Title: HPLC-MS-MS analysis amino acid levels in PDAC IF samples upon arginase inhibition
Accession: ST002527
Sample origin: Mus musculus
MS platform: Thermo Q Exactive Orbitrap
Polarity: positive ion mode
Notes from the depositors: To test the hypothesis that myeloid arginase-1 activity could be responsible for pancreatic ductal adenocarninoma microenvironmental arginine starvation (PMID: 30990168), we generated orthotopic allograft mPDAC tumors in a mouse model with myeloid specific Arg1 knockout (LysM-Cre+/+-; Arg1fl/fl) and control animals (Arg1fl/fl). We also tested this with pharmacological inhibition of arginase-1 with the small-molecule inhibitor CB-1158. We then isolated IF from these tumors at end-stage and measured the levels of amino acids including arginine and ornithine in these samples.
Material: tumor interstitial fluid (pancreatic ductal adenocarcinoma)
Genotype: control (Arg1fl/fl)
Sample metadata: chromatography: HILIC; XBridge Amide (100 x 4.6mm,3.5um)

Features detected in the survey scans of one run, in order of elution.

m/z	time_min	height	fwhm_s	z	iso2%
173.0807	7.12	1.2e5	9	-	-
181.0369	7.12	5.6e4	12	-	-
186.1120	7.12	5.2e4	14	-	-
287.0436	7.12	5.1e4	12	-	-
102.1276	7.12	3.7e4	8	-	-
85.0275	7.12	2.9e4	9	-	-
88.0635	7.12	2.8e4	11	-	-
127.0501	7.15	5.3e4	16	-	-
130.0498	7.17	4.5e5	16	-	-
144.0654	7.17	2.7e5	23	1	-
158.0810	7.17	1.9e5	22	-	-
173.0918	7.17	1.7e5	23	-	-
159.0763	7.17	1.7e5	21	-	-
222.0967	7.17	1.0e5	18	-	-
120.0686	7.17	8.0e4	26	-	-
159.0510	7.17	7.3e4	8	-	-
171.0762	7.17	7.0e4	14	-	-
135.0665	7.17	5.8e4	11	-	-
364.1956	7.17	5.7e4	6	-	-
232.1695	7.17	3.8e4	12	-	-
176.0777	7.17	3.0e4	6	-	-
124.0391	7.17	2.8e4	9	-	-
191.0481	7.20	5.2e5	9	-	-
270.1541	7.20	1.3e5	9	-	-
204.0865	7.20	8.9e4	15	-	-
253.1278	7.20	6.6e4	9	-	-
206.0842	7.20	6.0e4	9	-	-
148.0602	7.20	5.6e4	11	-	-
216.1590	7.20	3.4e4	11	-	-
79.9896	7.22	7.8e5	4	-	-
276.1801	7.22	7.3e5	9	1	-
138.0428	7.22	3.4e5	7	-	-
134.0269	7.22	2.8e5	7	-	-
60.0639	7.22	2.4e5	14	-	-
219.0793	7.22	2.3e5	6	-	-
169.0607	7.22	1.6e5	9	-	-
275.1095	7.22	1.3e5	6	-	-
130.0612	7.22	1.2e5	6	-	-
276.1007	7.22	1.0e5	6	-	-
177.1017	7.22	8.6e4	11	-	-
390.1610	7.22	8.6e4	6	-	-
270.0846	7.22	7.4e4	8	-	-
60.0574	7.22	7.1e4	37	-	-
186.0579	7.22	5.2e4	4	-	-
127.0726	7.22	5.1e4	9	-	-
138.0546	7.22	4.9e4	17	-	-
83.0629	7.22	4.7e4	14	-	-
125.0759	7.22	3.7e4	12	-	-
256.1175	7.22	3.4e4	8	-	-
164.1281	7.22	2.9e4	23	-	-
194.1173	7.24	7.4e5	27	-	-
190.1436	7.24	3.9e5	7	-	-
159.0915	7.24	3.7e5	11	-	-
444.1932	7.24	3.4e5	6	-	-
146.0598	7.24	3.4e5	10	-	-
176.1034	7.24	2.9e5	10	-	-
144.0805	7.24	2.7e5	10	-	-
218.1860	7.24	2.7e5	6	-	-
434.1659	7.24	2.5e5	6	-	-
286.1504	7.24	1.5e5	6	-	-
123.1166	7.24	1.5e5	14	-	-
332.0955	7.24	1.5e5	7	-	-
281.0084	7.24	9.7e4	7	-	-
385.3160	7.24	8.5e4	7	-	-
190.1069	7.24	7.9e4	17	-	-
170.0600	7.24	7.5e4	10	-	-
409.1837	7.24	7.4e4	11	-	-
147.0762	7.24	6.8e4	15	-	-
288.1800	7.24	6.7e4	7	-	-
159.0275	7.24	6.6e4	6	-	-
168.1380	7.24	5.0e4	6	-	-
187.1438	7.24	4.4e4	23	-	-
118.0650	7.27	3.7e5	10	-	-
231.0835	7.27	2.0e5	8	-	-
243.2175	7.27	1.9e5	11	-	-
289.1865	7.27	1.9e5	7	-	-
132.0809	7.27	1.9e5	10	-	-
206.0945	7.27	1.9e5	8	-	-
114.0724	7.27	1.4e5	10	-	-
190.0860	7.27	1.4e5	11	-	-
133.1171	7.27	1.4e5	10	-	-
103.0542	7.27	1.2e5	11	-	-
338.9666	7.27	9.1e4	8	-	-
186.1616	7.27	8.5e4	20	-	-
326.1449	7.27	8.4e4	10	-	-
201.1117	7.27	6.9e4	50	-	-
107.0489	7.27	6.8e4	7	-	-
143.0724	7.27	5.9e4	6	-	-
198.0952	7.27	5.0e4	5	-	-
269.1071	7.27	4.2e4	13	-	-
309.9832	7.27	4.2e4	10	-	-
344.2269	7.27	4.0e4	9	-	-
162.0759	7.27	3.8e4	37	-	-
396.9249	7.27	3.6e4	6	-	-
169.0842	7.29	5.7e5	10	-	-
217.1396	7.29	5.5e5	10	-	-
111.0809	7.29	5.3e5	10	-	-
243.0528	7.29	4.8e5	13	1	-
139.1117	7.29	4.1e5	7	-	-
178.1174	7.29	3.6e5	10	-	-
174.1066	7.29	3.0e5	10	-	-
152.1073	7.29	2.7e5	10	-	-
140.1249	7.29	2.5e5	4	-	-
140.0792	7.29	2.4e5	11	-	-
265.0345	7.29	2.4e5	10	-	-
149.0595	7.29	2.3e5	10	-	-
249.0605	7.29	2.3e5	8	-	-
131.0492	7.29	2.2e5	8	-	-
167.0834	7.29	2.2e5	8	-	-
199.1162	7.29	2.1e5	10	-	-
246.2061	7.29	1.7e5	30	-	-
98.0769	7.29	7.4e4	6	-	-
322.9930	7.29	7.3e4	10	-	-
161.0919	7.29	4.2e4	23	-	-
109.0760	7.29	4.0e4	15	-	-
258.0734	7.31	5.9e5	10	-	-
242.0995	7.31	5.3e5	11	-	-
278.1707	7.31	2.7e5	10	-	-
236.0508	7.31	2.5e5	8	-	-
207.1123	7.31	2.5e5	11	-	-
209.1017	7.31	2.3e5	8	-	-
158.0897	7.31	2.3e5	10	-	-
128.1073	7.31	2.0e5	14	-	-
210.0495	7.31	1.6e5	10	-	-
226.1277	7.31	1.1e5	8	-	-
252.0247	7.31	1.1e5	8	-	-
231.1336	7.31	9.0e4	10	-	-
294.0093	7.31	6.5e4	7	-	-
202.1073	7.31	6.0e4	10	-	-
121.0871	7.31	5.6e4	28	-	-
274.0811	7.31	5.6e4	7	-	-
178.1434	7.31	5.6e4	14	-	-
248.9547	7.31	5.4e4	7	-	-
112.0755	7.31	5.4e4	17	-	-
324.1578	7.31	5.0e4	20	-	-
75.0553	7.31	4.4e4	27	-	-
187.1075	7.31	4.3e4	16	-	-
91.0521	7.31	4.2e4	29	-	-
87.0919	7.31	3.6e4	10	-	-
139.1129	7.34	7.6e5	6	-	-
229.1543	7.34	7.5e5	11	1	-
130.0650	7.34	5.2e5	11	-	-
139.1261	7.34	4.1e5	22	-	-
190.9962	7.34	3.5e5	10	-	-
98.9186	7.34	3.3e5	38	-	-
418.2045	7.34	2.4e5	8	-	-
170.0810	7.34	1.7e5	10	-	-
226.0238	7.34	1.7e5	10	-	-
408.1771	7.34	1.6e5	8	-	-
175.0014	7.34	1.4e5	17	-	-
279.1334	7.34	1.3e5	13	-	-
177.1196	7.34	1.2e5	7	-	-
121.9742	7.34	1.1e5	21	-	-
247.0576	7.34	9.5e4	10	-	-
84.0807	7.34	9.3e4	85	-	-
375.0975	7.34	8.1e4	17	-	-
192.0654	7.34	7.2e4	7	-	-
160.0966	7.34	7.2e4	24	-	-
287.1251	7.34	7.1e4	7	-	-
174.1125	7.34	5.5e4	32	-	-
117.0842	7.34	5.2e4	27	-	-
125.1071	7.34	5.1e4	25	-	-
181.0972	7.34	5.0e4	13	-	-
283.9821	7.34	4.8e4	6	-	-
248.9938	7.34	3.8e4	8	-	-
275.0460	7.34	3.5e4	11	-	-
374.1929	7.36	8.0e5	10	1	-
180.1453	7.36	7.6e5	13	-	-
140.1251	7.36	5.3e5	6	-	-
381.2102	7.36	5.2e5	16	1	-
80.9478	7.36	4.6e5	29	-	-
301.1517	7.36	3.4e5	11	-	-
223.0339	7.36	2.4e5	8	-	-
305.1622	7.36	2.4e5	13	-	-
170.1285	7.36	2.3e5	18	-	-
317.2178	7.36	2.2e5	10	-	-
259.1652	7.36	1.7e5	8	-	-
332.1463	7.36	1.7e5	10	-	-
139.1001	7.36	1.6e5	8	-	-
82.9448	7.36	1.6e5	38	-	-
100.0756	7.36	1.6e5	32	-	-
268.1036	7.36	1.5e5	62	-	-
259.1051	7.36	1.5e5	8	-	-
318.1905	7.36	1.2e5	17	-	-
339.1631	7.36	1.1e5	8	-	-
176.0292	7.36	1.1e5	11	-	-
170.8541	7.36	1.1e5	18	-	-
410.7173	7.36	8.2e4	10	-	-
239.0079	7.36	8.0e4	7	-	-
192.0031	7.36	7.8e4	13	-	-
127.0157	7.36	7.7e4	6	-	-
185.1559	7.36	7.6e4	6	-	-
172.8514	7.36	7.6e4	11	-	-
304.1657	7.36	7.4e4	10	-	-
276.9636	7.36	7.0e4	6	-	-
432.2366	7.36	6.3e4	25	-	-
168.0651	7.36	6.2e4	20	-	-
87.0928	7.36	5.2e4	14	-	-
171.1126	7.36	5.1e4	14	-	-
244.7864	7.36	5.0e4	18	-	-
